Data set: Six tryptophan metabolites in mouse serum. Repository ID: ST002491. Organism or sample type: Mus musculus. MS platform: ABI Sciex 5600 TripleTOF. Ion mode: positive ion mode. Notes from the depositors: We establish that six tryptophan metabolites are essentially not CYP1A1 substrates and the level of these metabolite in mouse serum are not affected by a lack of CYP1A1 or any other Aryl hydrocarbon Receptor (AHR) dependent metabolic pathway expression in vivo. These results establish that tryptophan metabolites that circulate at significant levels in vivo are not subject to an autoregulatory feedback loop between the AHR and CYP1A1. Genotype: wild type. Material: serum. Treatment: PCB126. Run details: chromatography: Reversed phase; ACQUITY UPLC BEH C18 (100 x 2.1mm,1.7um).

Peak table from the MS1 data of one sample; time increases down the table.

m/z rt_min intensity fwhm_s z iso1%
506.3253 15.01 5.1e3 7 1 52
548.3714 15.05 1.9e5 7 1 29
570.3533 15.05 3.8e4 10 1 34
468.3104 15.05 8.8e3 14 1 28
302.6498 15.05 3.4e3 14 2 41
349.2737 15.05 2.3e3 14 - -
510.3555 15.09 4.2e5 10 1 27
532.3375 15.09 8.8e4 10 1 33
508.3762 15.09 6.7e4 10 1 28
530.3590 15.09 1.3e4 10 1 37
598.3868 15.09 6.5e3 10 - -
283.6423 15.09 4.6e3 12 - -
274.6540 15.09 4.2e3 14 - -
304.1534 15.09 2.5e3 7 - -
612.3633 15.13 1.0e4 7 - -
549.3391 15.13 7.8e3 12 - -
594.3774 15.13 2.5e3 10 - -
590.3823 15.17 4.9e4 10 - -
284.2946 15.25 5.9e3 14 1 25
527.3049 15.29 3.5e3 7 - -
570.2829 15.29 3.1e3 17 - -
227.2006 15.29 3.1e3 10 - -
209.1898 15.29 2.6e3 7 - -
634.4515 15.33 2.8e3 12 1 49
590.4260 15.37 3.9e3 10 1 30
536.3708 15.40 1.9e4 12 1 34
546.3995 15.40 3.6e3 12 1 35
502.3734 15.40 3.2e3 12 1 39
458.3475 15.40 2.7e3 12 1 32
419.2760 15.40 2.6e3 10 1 26
463.3036 15.40 2.5e3 17 1 25
558.3528 15.44 2.5e3 14 1 38
277.2165 15.48 1.1e4 10 - -
353.2689 15.48 1.0e4 7 - -
375.2508 15.48 7.8e3 10 1 20
482.3247 15.56 3.0e4 7 - -
504.3050 15.56 3.7e3 7 - -
524.3703 15.60 1.1e6 10 1 37
546.3529 15.60 1.6e5 10 1 30
281.6628 15.60 1.1e4 10 2 29
553.3306 15.60 1.1e4 12 - -
290.6490 15.60 7.2e3 10 2 33
311.1638 15.60 6.9e3 10 2 31
522.7088 15.60 6.8e3 10 - -
555.3551 15.60 5.2e3 14 - -
614.3417 15.60 4.2e3 7 - -
626.2947 15.60 3.9e3 10 - -
506.3607 15.60 3.9e3 14 - -
312.1610 15.60 3.6e3 10 - -
294.1894 15.60 3.0e3 14 - -
291.6473 15.60 3.0e3 7 - -
289.6476 15.60 2.7e3 12 - -
341.1982 15.60 2.7e3 12 - -
604.3117 15.60 2.7e3 7 - -
544.3417 15.60 2.7e3 14 - -
285.2901 15.60 2.6e3 12 - -
556.3653 15.60 2.3e3 12 - -
289.1487 15.60 2.3e3 7 - -
569.3894 15.64 4.8e3 93 - -
646.2788 15.64 4.6e3 10 - -
608.3226 15.64 4.0e3 10 - -
619.2904 15.64 3.9e3 17 - -
484.3508 15.64 3.5e3 19 - -
240.0993 15.64 3.2e3 10 - -
644.4599 15.64 2.8e3 17 - -
600.4348 15.64 2.8e3 88 1 58
744.5167 15.64 2.4e3 14 - -
274.1753 15.64 2.3e3 12 - -
403.2343 15.68 3.2e3 17 - -
447.2934 15.68 2.6e3 21 - -
655.4578 15.68 2.5e3 14 - -
483.3507 15.72 3.7e3 12 - -
677.4486 15.72 3.5e3 14 - -
213.1095 15.72 2.3e3 74 - -
468.3891 15.88 3.6e3 12 - -
429.3191 15.88 3.4e3 12 - -
424.3641 15.88 3.4e3 12 - -
550.3869 15.92 1.5e4 10 1 35
504.3067 15.96 1.0e4 7 1 37
482.3245 16.00 1.5e5 10 1 27
281.6628 16.00 1.6e4 14 2 30
531.3101 16.00 4.4e3 7 - -
524.3704 16.04 5.0e6 10 1 33
546.3534 16.04 2.9e5 14 1 30
552.3317 16.04 4.1e4 10 2 60
522.7102 16.04 3.1e4 10 - -
627.4718 16.04 3.1e4 10 - -
814.0137 16.04 2.7e4 10 2 92
543.3449 16.04 2.2e4 12 2 54
506.3606 16.04 1.7e4 10 - -
805.5289 16.04 1.5e4 10 2 53
290.6492 16.04 1.5e4 14 2 30
555.3520 16.04 1.3e4 12 1 46
551.3321 16.04 1.3e4 10 - -
813.0125 16.04 1.2e4 10 2 70
535.3556 16.04 1.1e4 12 2 63
550.8308 16.04 8.9e3 10 - -
797.0386 16.04 6.5e3 10 2 96
816.5144 16.04 6.0e3 10 1 50
291.6476 16.04 6.0e3 14 2 34
